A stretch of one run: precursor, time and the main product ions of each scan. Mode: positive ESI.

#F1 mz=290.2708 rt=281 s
77.0419 <67>
88.0698 <80>
115.0714 <69>
121.1040 <100>
144.1036 <49>
144.9837 <64>
162.8995 <46>
164.0439 <82>
166.0868 <51>
178.8867 <77>
200.8966 <62>
204.0571 <67>
215.0596 <54>
218.8687 <56>
221.0651 <56>
231.1189 <49>
232.9306 <46>
242.2484 <121>
245.0321 <54>
245.1102 <51>
262.0231 <51>
267.0247 <62>
267.1166 <77>
268.9025 <54>
272.1980 <82>
278.1675 <67>
288.2715 <44>
290.2725 <999>

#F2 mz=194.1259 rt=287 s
97.0284 <407>
97.9907 <421>
99.9838 <578>
131.0053 <276>
135.0456 <999>
150.0004 <276>
150.0647 <394>
154.9426 <355>
160.0588 <539>
167.0753 <223>
169.0707 <328>
171.0154 <434>
178.0981 <342>
188.9250 <223>
188.9563 <276>
190.9811 <223>

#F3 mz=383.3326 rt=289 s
95.0856 <592>
109.1022 <666>
124.0202 <574>
127.1128 <500>
137.1224 <500>
140.0617 <518>
147.1162 <629>
173.1362 <555>
174.9387 <537>
183.1741 <759>
192.0320 <481>
209.1438 <462>
211.1320 <518>
212.0875 <999>
215.1841 <426>
243.2060 <481>
288.9329 <407>
303.1881 <500>
326.1818 <444>
331.2190 <481>
332.1577 <592>
335.1844 <481>
336.8643 <574>
340.3674 <647>
351.8458 <426>
356.1864 <574>
365.1727 <537>
381.1864 <629>

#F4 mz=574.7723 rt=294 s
127.0402 <221>
135.1124 <53>
185.0437 <74>
188.0424 <55>
215.0275 <53>
217.1829 <71>
227.0207 <59>
231.2272 <61>
237.0308 <53>
261.0329 <126>
271.2454 <68>
279.0453 <158>
293.0193 <64>
308.8997 <53>
310.1542 <64>
333.0466 <89>
393.3524 <62>
423.3652 <50>
425.1004 <80>
432.2259 <55>
481.0844 <384>
482.0932 <55>
555.2652 <70>
555.7100 <56>
563.2618 <999>
563.7635 <732>
564.2653 <432>
574.7800 <165>

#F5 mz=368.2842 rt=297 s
85.0281 <999>
135.1212 <310>
136.0817 <391>
137.0980 <229>
152.1198 <337>
165.1617 <284>
180.9825 <405>
188.8787 <310>
189.1664 <284>
190.1603 <378>
192.0254 <257>
215.1765 <378>
224.9243 <297>
232.9357 <459>
239.1362 <446>
242.0490 <297>
243.9517 <337>
251.1095 <270>
270.2693 <284>
276.1314 <284>
277.2117 <297>
294.1900 <297>
319.9080 <486>
322.8170 <324>
329.0772 <284>
331.1359 <270>
339.2051 <284>
351.1674 <284>

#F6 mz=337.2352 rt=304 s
137.0069 <74>
141.0230 <57>
148.0741 <60>
156.0758 <60>
161.1343 <63>
162.9233 <92>
189.0040 <54>
211.0996 <54>
213.8015 <54>
221.7473 <94>
228.1368 <74>
240.9060 <74>
262.8951 <83>
264.9676 <74>
270.0290 <86>
286.1809 <86>
292.2299 <54>
293.9826 <60>
294.1257 <63>
295.1809 <86>
301.1037 <80>
311.1251 <86>
312.0149 <92>
316.1464 <72>
328.9427 <54>
335.2124 <103>
335.3367 <72>
337.2353 <999>

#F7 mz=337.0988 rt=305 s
175.0376 <444>
193.1635 <555>
198.2172 <511>
206.8502 <777>
207.0513 <511>
208.2095 <710>
223.9913 <689>
231.0239 <489>
235.9865 <577>
249.0305 <599>
257.1846 <599>
262.9825 <489>
264.9696 <599>
265.1057 <555>
275.9678 <822>
298.1948 <733>
302.1884 <843>
304.0308 <555>
305.0257 <511>
310.7367 <466>
313.2114 <489>
314.2113 <822>
314.9081 <444>
316.9306 <577>
324.9742 <489>
333.8210 <666>
335.1740 <466>
335.2211 <999>

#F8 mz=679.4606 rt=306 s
83.0516 <54>
196.9831 <57>
250.9798 <62>
341.1189 <48>
347.0815 <50>
357.1001 <59>
365.1431 <64>
369.8539 <55>
445.3733 <55>
453.0490 <57>
459.4583 <48>
494.9596 <46>
501.2467 <57>
528.1165 <48>
538.5212 <55>
538.7476 <46>
561.0237 <80>
561.9233 <50>
568.0226 <59>
602.0470 <61>
605.8889 <61>
610.9370 <64>
620.0817 <52>
649.1443 <48>
649.6332 <68>
670.1608 <50>
676.4253 <48>
679.4613 <999>

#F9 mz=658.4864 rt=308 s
99.0851 <127>
101.0943 <92>
117.0915 <999>
136.9166 <121>
175.1341 <485>
176.1384 <151>
190.1687 <95>
233.1570 <98>
233.1769 <201>
236.9882 <74>
251.1905 <71>
291.2206 <195>
320.1123 <71>
329.1176 <106>
349.2585 <103>
371.2067 <118>
396.2799 <74>
481.7423 <95>
505.2905 <74>
509.3167 <71>
538.0364 <74>
544.3444 <80>
552.0137 <95>
563.2761 <71>
576.4119 <115>
584.2531 <106>
586.8920 <74>
615.2111 <71>

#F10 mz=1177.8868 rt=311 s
339.2704 <37>
357.2802 <999>
358.2839 <270>
359.2888 <34>
375.2906 <105>
785.5933 <289>
786.5969 <170>
787.5992 <43>

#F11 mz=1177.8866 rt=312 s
339.2698 <35>
357.2802 <999>
358.2837 <264>
359.2884 <39>
375.2912 <107>
785.5944 <358>
786.5965 <192>
787.6014 <45>

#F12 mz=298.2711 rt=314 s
79.0523 <57>
95.0869 <108>
104.0682 <67>
107.0862 <77>
132.0968 <49>
133.1032 <59>
143.0885 <67>
162.1143 <54>
176.9389 <46>
210.8802 <67>
214.9938 <46>
223.9537 <113>
227.9711 <51>
231.0919 <54>
237.0292 <54>
250.2500 <93>
250.9367 <77>
256.9521 <62>
257.2352 <54>
262.2570 <103>
268.8668 <75>
274.0312 <67>
275.1471 <82>
276.0979 <75>
280.2658 <999>
281.2717 <224>
282.2640 <98>
283.0889 <49>

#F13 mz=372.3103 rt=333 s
79.0728 <65>
85.0274 <140>
106.0497 <95>
113.0953 <82>
122.1132 <91>
132.0131 <72>
144.1022 <150>
149.0595 <108>
159.1202 <108>
183.1227 <75>
185.9412 <78>
197.1330 <75>
232.1015 <98>
244.9240 <78>
268.1935 <85>
269.9577 <85>
289.9505 <85>
293.0318 <95>
295.1547 <72>
311.1856 <88>
332.9199 <82>
338.0210 <176>
341.0449 <88>
347.8421 <72>
349.0117 <88>
360.0242 <82>
370.3009 <134>
372.3152 <999>

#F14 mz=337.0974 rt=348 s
85.1008 <656>
121.0766 <685>
134.0650 <742>
135.1168 <999>
138.0651 <514>
152.1004 <628>
184.0757 <599>
213.1056 <599>
241.1386 <542>
247.1994 <799>
254.1195 <885>
254.9362 <542>
255.0147 <713>
269.9562 <856>
280.0124 <828>
290.1662 <542>
292.9297 <742>
316.0839 <456>
318.9074 <514>
321.0600 <913>
329.8445 <514>
331.2161 <514>

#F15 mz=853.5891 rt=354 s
82.9445 <35>
183.8124 <51>
184.0748 <105>
200.9638 <29>
203.1834 <47>
233.1656 <40>
271.0534 <34>
308.9960 <56>
339.1537 <42>
395.1138 <40>
426.0939 <50>
470.1134 <48>
477.0208 <34>
479.2461 <31>
491.2506 <34>
535.0175 <44>
553.3257 <41>
559.2687 <42>
623.1875 <38>
695.6130 <35>
707.3135 <51>
768.5283 <38>
786.9445 <32>
793.0816 <31>
814.9750 <34>
827.2363 <41>
842.1270 <51>
853.5895 <999>

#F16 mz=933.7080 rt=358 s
243.0915 <80>
261.1031 <61>
319.2001 <52>
337.2078 <476>
338.2117 <78>
343.2221 <69>
355.2171 <999>
356.2209 <203>
373.2278 <78>
635.3486 <36>
635.4578 <900>
636.4603 <338>
637.4670 <101>

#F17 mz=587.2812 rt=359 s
97.1006 <49>
107.0489 <43>
156.9307 <43>
162.0938 <49>
167.0822 <43>
180.1092 <106>
188.2436 <45>
195.1001 <43>
216.9825 <48>
241.1354 <40>
249.0785 <49>
271.1481 <51>
275.0139 <40>
283.1201 <42>
299.1394 <999>
300.1523 <106>
301.1552 <332>
302.1584 <139>
442.2303 <42>
453.0764 <42>
464.2236 <285>
465.2063 <97>
468.6821 <46>
533.5766 <43>
537.0538 <40>
544.6498 <42>
547.0416 <62>
584.8478 <49>

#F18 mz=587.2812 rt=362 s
160.0791 <89>
167.0690 <72>
180.1002 <314>
181.1023 <134>
182.0956 <72>
196.1116 <70>
197.1091 <70>
209.1129 <67>
211.0904 <78>
242.2871 <72>
257.3253 <67>
271.1138 <109>
271.1420 <128>
299.1378 <999>
300.1379 <278>
301.1593 <323>
302.1628 <114>
343.1615 <159>
367.2196 <72>
399.0552 <67>
448.2421 <117>
464.2141 <95>
465.2248 <70>
470.7800 <70>
471.2895 <86>
564.4883 <78>
585.3288 <75>
587.2827 <120>

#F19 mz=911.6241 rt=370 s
104.1105 <123>
140.9974 <54>
184.0698 <56>
208.0628 <61>
228.9578 <48>
252.8509 <45>
323.0124 <50>
356.1261 <93>
366.1366 <50>
384.1217 <52>
445.2003 <52>
451.8311 <58>
482.2065 <54>
515.8067 <65>
518.3157 <134>
527.1573 <56>
591.4579 <67>
611.2409 <65>
747.0746 <58>
781.1332 <48>
783.1827 <50>
786.9445 <65>
825.2730 <54>
852.5529 <54>
870.5102 <69>
908.6586 <50>
909.4131 <50>
911.6270 <999>

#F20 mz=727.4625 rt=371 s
135.0814 <89>
184.0746 <81>
216.8708 <81>
244.1382 <62>
315.0029 <59>
329.1332 <59>
388.8130 <57>
446.2798 <70>
463.2481 <59>
493.3378 <78>
534.2787 <54>
536.9154 <92>
549.5919 <57>
553.3842 <95>
571.4216 <54>
571.6786 <54>
576.3832 <51>
612.9974 <62>
621.9713 <51>
651.4130 <62>
652.2343 <113>
652.9664 <51>
662.0950 <54>
666.8858 <62>
678.0179 <57>
708.4822 <59>
709.1403 <73>
727.4617 <999>

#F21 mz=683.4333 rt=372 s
147.1194 <47>
164.0106 <112>
199.0966 <68>
200.0349 <49>
214.8914 <66>
280.9689 <49>
293.7931 <55>
301.1378 <53>
310.8824 <55>
328.1838 <70>
339.1142 <55>
357.2367 <47>
365.1454 <72>
394.0457 <51>
506.1414 <49>
525.1182 <51>
538.5356 <49>
548.6080 <53>
559.3862 <64>
564.7306 <51>
580.8018 <72>
593.0330 <64>
614.9772 <51>
619.0536 <47>
630.9139 <47>
654.0816 <57>
681.2519 <49>
683.4370 <999>

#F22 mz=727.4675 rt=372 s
104.1070 <67>
133.0877 <69>
165.1323 <52>
167.0979 <111>
184.0715 <57>
217.9783 <57>
218.9796 <94>
237.1038 <54>
257.0303 <57>
290.1670 <57>
316.1263 <62>
351.9435 <54>
372.2830 <54>
424.1357 <59>
482.6777 <62>
487.0215 <72>
521.8210 <67>
536.8663 <62>
553.2550 <49>
561.0976 <57>
577.3818 <52>
639.2749 <59>
641.3472 <171>
661.0743 <99>
686.0599 <49>
720.4611 <87>
724.3546 <67>
727.4645 <999>

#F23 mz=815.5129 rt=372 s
104.1054 <53>
120.0816 <40>
184.0755 <343>
184.1118 <60>
185.0564 <54>
206.1169 <58>
271.1201 <44>
276.1758 <53>
280.2870 <45>
318.2520 <40>
332.1161 <42>
419.1901 <76>
419.2228 <58>
460.2664 <85>
491.1641 <45>
518.2734 <102>
518.3206 <102>
524.3246 <45>
543.0625 <47>
676.9935 <83>
712.8314 <49>
719.9985 <49>
728.8145 <49>
729.4062 <54>
753.9529 <49>
794.9578 <44>
813.2176 <54>
815.5106 <999>

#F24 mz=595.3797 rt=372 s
83.0262 <117>
104.1055 <80>
142.0631 <58>
170.0903 <56>
180.0528 <69>
212.0784 <64>
214.9763 <61>
252.8067 <61>
283.0186 <98>
313.2688 <170>
337.2764 <77>
339.1830 <56>
339.2916 <109>
367.2203 <56>
371.2222 <69>
389.1333 <58>
393.2769 <87>
402.8263 <69>
424.7071 <69>
434.7417 <85>
439.0958 <61>
507.1240 <56>
519.9022 <66>
531.1176 <56>
550.0342 <61>
592.3254 <61>
592.4054 <82>
595.3875 <999>

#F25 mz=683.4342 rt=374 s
113.0572 <14>
133.0822 <22>
190.9904 <16>
209.0225 <14>
256.9771 <16>
266.2800 <17>
293.0519 <19>
302.9987 <20>
325.0858 <19>
365.1653 <32>
366.9758 <15>
380.2547 <14>
460.4520 <21>
463.2562 <26>
502.8266 <18>
504.2686 <18>
514.9636 <15>
527.2523 <16>
531.0862 <16>
597.3195 <30>
639.3138 <21>
641.7107 <17>
653.1245 <18>
669.2446 <19>
675.8326 <16>
679.4565 <15>
680.3182 <21>
683.4352 <999>

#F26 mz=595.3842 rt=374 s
124.9979 <27>
144.9946 <36>
146.0502 <32>
157.1936 <32>
173.0096 <22>
177.0109 <34>
179.0374 <27>
184.0706 <41>
212.1327 <27>
229.0435 <34>
241.0893 <49>
250.9406 <24>
283.0202 <42>
339.3087 <33>
347.1699 <24>
350.1856 <28>
353.0258 <36>
368.3102 <23>
417.2331 <23>
419.1457 <44>
428.1133 <23>
505.2667 <23>
509.2706 <33>
550.0034 <24>
575.0256 <31>
577.5205 <24>
587.7412 <31>
595.3862 <999>

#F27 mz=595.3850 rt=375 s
120.0884 <17>
155.0318 <22>
162.1173 <17>
170.1019 <24>
171.0605 <20>
198.9416 <16>
213.0472 <15>
223.1129 <16>
227.1224 <15>
283.0230 <38>
287.1415 <24>
293.1778 <22>
339.2769 <22>
347.1674 <19>
354.2023 <17>
422.2004 <20>
435.7394 <16>
440.1451 <21>
458.1152 <17>
509.2727 <31>
510.2793 <20>
524.2999 <17>
551.4083 <33>
555.0223 <17>
561.0077 <25>
584.7079 <35>
592.4467 <23>
595.3832 <999>

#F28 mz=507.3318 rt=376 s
119.0896 <22>
126.0206 <26>
145.0994 <29>
155.0692 <34>
155.8387 <26>
180.9296 <18>
191.0091 <19>
195.0031 <17>
200.1022 <21>
207.2152 <25>
227.2059 <21>
229.0457 <17>
245.0011 <18>
274.9669 <28>
275.1172 <26>
296.8278 <34>
300.1476 <29>
307.1617 <17>
333.8354 <32>
357.2213 <19>
363.0190 <18>
378.2356 <22>
421.2234 <81>
458.7005 <24>
464.8762 <19>
500.4337 <27>
505.2736 <20>
507.3327 <999>

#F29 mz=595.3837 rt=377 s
104.1064 <38>
139.1108 <22>
145.0502 <23>
191.1431 <32>
212.0526 <33>
242.2476 <24>
283.0183 <66>
289.2125 <26>
297.1310 <22>
301.0229 <30>
337.2667 <23>
339.2877 <22>
347.1627 <29>
415.2164 <31>
422.2350 <22>
427.0488 <26>
431.2221 <31>
455.8405 <25>
478.1419 <24>
509.2700 <35>
536.1163 <32>
553.5870 <35>
567.7495 <24>
579.1768 <25>
583.0795 <23>
592.1660 <28>
592.6788 <26>
595.3839 <999>

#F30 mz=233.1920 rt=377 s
140.9873 <65>
147.0679 <70>
152.9867 <65>
156.1432 <59>
159.1198 <65>
163.0399 <46>
169.9479 <67>
171.0041 <67>
174.1367 <67>
189.1382 <121>
191.1439 <70>
202.1341 <52>
206.1334 <93>
209.1443 <67>
211.2093 <41>
213.0852 <65>
217.1610 <269>
220.8836 <49>
227.0745 <46>
229.9945 <52>
231.0895 <90>
233.1930 <999>

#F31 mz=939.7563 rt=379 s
321.2124 <73>
339.2225 <400>
340.2260 <85>
345.2396 <126>
357.2331 <438>
358.2366 <91>
375.2435 <258>
376.2468 <37>
639.4888 <999>
640.4927 <385>
641.4963 <84>

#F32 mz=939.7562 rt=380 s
321.2111 <86>
339.2233 <343>
340.2253 <85>
345.2395 <98>
357.2323 <394>
358.2371 <60>
375.2433 <192>
376.2500 <41>
639.4904 <999>
640.4930 <427>
641.4906 <85>

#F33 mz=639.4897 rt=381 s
121.1032 <42>
159.1323 <33>
319.1747 <42>
321.2096 <145>
337.1089 <150>
339.2230 <980>
340.2282 <154>
341.2424 <35>
357.2321 <937>
358.2401 <170>
359.2257 <30>
362.2360 <46>
375.2137 <131>
375.2438 <339>
376.2540 <82>
380.2444 <34>
407.2111 <38>
430.8005 <31>
431.2940 <40>
490.7615 <30>
637.2830 <33>
637.8345 <45>
639.4875 <999>

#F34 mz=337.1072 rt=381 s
109.1024 <19>
110.0976 <15>
134.0286 <20>
142.1232 <22>
162.0527 <22>
165.0840 <27>
170.0601 <18>
179.0353 <23>
179.1046 <33>
190.9576 <21>
197.9887 <26>
241.0774 <23>
257.2212 <18>
268.8662 <18>
273.1386 <16>
275.1572 <23>
279.2295 <17>
307.7566 <24>
313.1835 <17>
322.1937 <17>
327.1534 <22>
335.1098 <13>
335.2435 <14>
335.3040 <20>
337.1079 <999>

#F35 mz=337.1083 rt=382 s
83.0876 <48>
88.0390 <29>
97.1020 <27>
123.0399 <44>
128.9533 <25>
171.0361 <29>
175.0373 <30>
199.1060 <44>
208.0616 <26>
216.1180 <37>
219.0895 <25>
231.1297 <34>
274.0656 <55>
294.2846 <25>
299.0704 <34>
303.9264 <40>
321.2101 <48>
335.1611 <23>
335.2500 <59>
337.1061 <999>

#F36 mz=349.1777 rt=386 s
107.0791 <409>
113.0588 <704>
129.0653 <568>
184.0707 <431>
189.0053 <590>
189.1794 <999>
195.0186 <454>
197.0493 <613>
240.9027 <431>
268.9409 <568>
270.0698 <500>
288.1229 <454>
289.2622 <613>
293.2178 <590>
312.9157 <613>
315.1367 <500>
316.2040 <568>
323.9109 <522>
323.9515 <636>
324.8895 <386>
333.3047 <500>
343.1910 <409>
347.2232 <636>

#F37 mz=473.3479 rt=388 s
123.0426 <99>
128.0639 <64>
133.0865 <77>
137.0024 <64>
146.1182 <131>
175.1372 <57>
195.0021 <96>
209.0349 <80>
223.1688 <70>
245.0884 <86>
279.1434 <61>
286.0968 <83>
287.8569 <61>
295.0833 <61>
299.2465 <73>
311.2479 <70>
322.1089 <93>
322.2404 <64>
335.2105 <77>
337.2640 <67>
355.2130 <115>
374.2283 <73>
383.7835 <89>
423.7340 <64>
425.9233 <83>
431.2634 <102>
440.2625 <64>
473.3433 <999>

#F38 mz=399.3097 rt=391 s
80.9481 <70>
83.0767 <54>
85.0270 <316>
97.0636 <98>
115.9668 <95>
127.0355 <51>
152.9827 <54>
173.0402 <76>
181.0898 <82>
232.9829 <70>
272.8283 <82>
274.0517 <79>
285.2463 <54>
288.2086 <79>
299.1441 <73>
314.8643 <66>
316.9782 <73>
337.2111 <57>
337.2361 <101>
338.1049 <117>
345.2278 <79>
368.2192 <98>
399.3142 <999>

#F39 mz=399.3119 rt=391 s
81.0703 <48>
85.0309 <96>
86.0342 <48>
124.9999 <66>
133.9701 <153>
149.1312 <50>
154.0096 <74>
159.0286 <63>
166.0008 <63>
194.9779 <77>
209.0775 <55>
247.2684 <70>
262.9417 <50>
304.8532 <50>
305.1950 <72>
309.0807 <94>
333.2224 <72>
336.1767 <55>
343.2336 <101>
346.9944 <57>
354.1533 <72>
357.2059 <52>
359.2520 <70>
367.0151 <55>
369.1840 <55>
377.9987 <57>
387.0027 <50>
399.3112 <999>

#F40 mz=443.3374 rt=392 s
116.0772 <51>
123.1174 <60>
130.0522 <81>
148.0677 <69>
151.9571 <62>
158.0924 <55>
159.0775 <64>
165.0940 <186>
186.0929 <99>
214.9131 <44>
245.2368 <46>
247.0908 <41>
258.9842 <51>
282.0170 <55>
282.8681 <51>
283.1812 <44>
299.1307 <51>
311.2021 <46>
325.2815 <46>
337.2023 <58>
337.2926 <48>
339.3651 <55>
348.8918 <76>
360.4262 <87>
405.1354 <83>
423.3075 <74>
441.3236 <83>
443.3356 <999>

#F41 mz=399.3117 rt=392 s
85.0296 <118>
85.0939 <64>
105.1085 <79>
129.1049 <72>
131.9698 <79>
135.0018 <49>
151.9736 <44>
167.8677 <52>
193.1893 <79>
220.8541 <59>
233.0114 <84>
241.0530 <54>
271.1580 <64>
283.9676 <72>
323.0783 <44>
329.1600 <44>
337.1169 <52>
338.1870 <44>
339.2351 <99>
341.2652 <79>
345.0508 <44>
356.2403 <62>
365.9792 <79>
369.2295 <109>
370.0039 <67>
386.3672 <96>
397.1853 <47>
399.3087 <999>

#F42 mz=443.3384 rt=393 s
143.0537 <72>
145.9731 <63>
165.0898 <75>
167.0155 <54>
172.9696 <66>
176.9906 <63>
214.9125 <63>
222.1850 <60>
232.1322 <75>
242.1873 <102>
245.9376 <63>
270.9802 <60>
280.9223 <51>
301.2615 <75>
344.7328 <99>
346.3884 <60>
364.2083 <63>
373.2280 <69>
411.0255 <57>
416.8508 <129>
432.2030 <66>
432.6781 <84>
441.3168 <48>
443.3341 <999>

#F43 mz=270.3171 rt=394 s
85.1037 <76>
110.0689 <117>
123.1202 <121>
149.9880 <83>
168.0287 <79>
171.0595 <72>
197.0068 <69>
201.0560 <96>
211.9367 <76>
237.1114 <55>
239.8876 <65>
264.8648 <90>
270.3188 <999>

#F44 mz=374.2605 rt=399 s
81.0721 <41>
95.0845 <33>
107.0825 <16>
109.0984 <41>
112.0294 <54>
121.0335 <20>
123.1206 <18>
131.0024 <112>
149.0123 <110>
150.0185 <19>
153.0049 <17>
167.0257 <48>
197.1215 <66>
197.7649 <16>
206.1293 <75>
223.0457 <28>
243.1440 <142>
244.1461 <22>
245.2253 <28>
263.2348 <72>
319.1957 <53>
320.1982 <17>
321.1849 <17>
337.2047 <229>
337.2800 <38>
338.2122 <92>
355.2200 <49>
374.2591 <999>

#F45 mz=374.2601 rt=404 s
81.0716 <57>
97.0665 <50>
109.1029 <54>
112.0296 <37>
125.0997 <35>
131.0008 <113>
149.0131 <55>
149.1311 <51>
161.1344 <58>
167.0260 <76>
175.1520 <52>
197.1237 <46>
197.8566 <39>
206.1191 <33>
219.2142 <41>
243.1391 <40>
245.2322 <57>
263.0809 <35>
263.2365 <201>
319.1946 <110>
334.7497 <40>
337.2054 <340>
337.2841 <68>
348.0003 <39>
355.2162 <107>
357.2788 <36>
364.2126 <49>
374.2611 <999>

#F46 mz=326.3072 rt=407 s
121.0649 <61>
155.1362 <42>
166.9492 <38>
174.9626 <49>
216.0347 <45>
224.2398 <59>
308.2905 <53>
309.2760 <81>
324.1908 <38>
326.3091 <999>

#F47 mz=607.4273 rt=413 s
96.8964 <42>
113.0288 <49>
137.1017 <34>
141.0210 <50>
159.0115 <33>
165.0922 <999>
166.0948 <83>
167.0976 <42>
184.0680 <40>
361.2723 <39>
430.8223 <32>
431.3851 <562>
432.3971 <203>
465.0578 <34>
568.0839 <31>
604.3641 <32>
604.9182 <44>

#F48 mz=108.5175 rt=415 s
86.5067 <100>
90.9455 <66>
96.0061 <100>
97.5146 <83>
98.4432 <55>
98.5133 <999>

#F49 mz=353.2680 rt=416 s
117.0714 <45>
142.9766 <67>
177.1618 <67>
184.0771 <156>
199.1166 <67>
226.9542 <61>
240.0944 <75>
243.0490 <64>
263.9256 <53>
264.2651 <50>
277.1199 <89>
294.1443 <56>
294.2872 <70>
313.2696 <72>
314.2787 <58>
315.0204 <58>
328.8652 <45>
331.2731 <81>
331.3008 <109>
332.3082 <100>
335.2929 <170>
338.9969 <58>
341.1744 <72>
342.2488 <72>
349.3228 <47>
351.1829 <56>
351.2261 <50>
353.2628 <999>

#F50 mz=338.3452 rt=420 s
81.0739 <193>
96.0883 <136>
133.1010 <278>
136.0139 <143>
137.1273 <221>
184.1685 <128>
193.1989 <164>
249.9652 <136>
273.0874 <250>
311.1922 <228>
319.2031 <200>
319.3955 <178>
321.3116 <114>
338.3435 <999>

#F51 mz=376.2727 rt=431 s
97.0099 <391>
121.0848 <478>
123.1138 <376>
131.0029 <362>
133.0876 <840>
134.9859 <246>
142.9794 <376>
149.0126 <594>
174.9911 <333>
187.0453 <333>
211.1112 <290>
248.2421 <406>
265.2449 <261>
266.2659 <449>
279.1575 <406>
281.8828 <232>
317.1779 <376>
335.1669 <999>
339.1166 <406>
339.2035 <246>
340.3263 <232>

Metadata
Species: Homo sapiens
Instrument: impact
Study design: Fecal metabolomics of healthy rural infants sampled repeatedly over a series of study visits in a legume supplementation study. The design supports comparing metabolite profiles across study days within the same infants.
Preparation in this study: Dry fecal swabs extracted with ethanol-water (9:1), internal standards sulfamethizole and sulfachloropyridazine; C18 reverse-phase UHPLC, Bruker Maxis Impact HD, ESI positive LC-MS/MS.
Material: feces
Method: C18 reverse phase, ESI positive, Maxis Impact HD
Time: day 2
Extract: ethanol-water (9:1)
Clinical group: healthy
Title: Malawi Legume Study
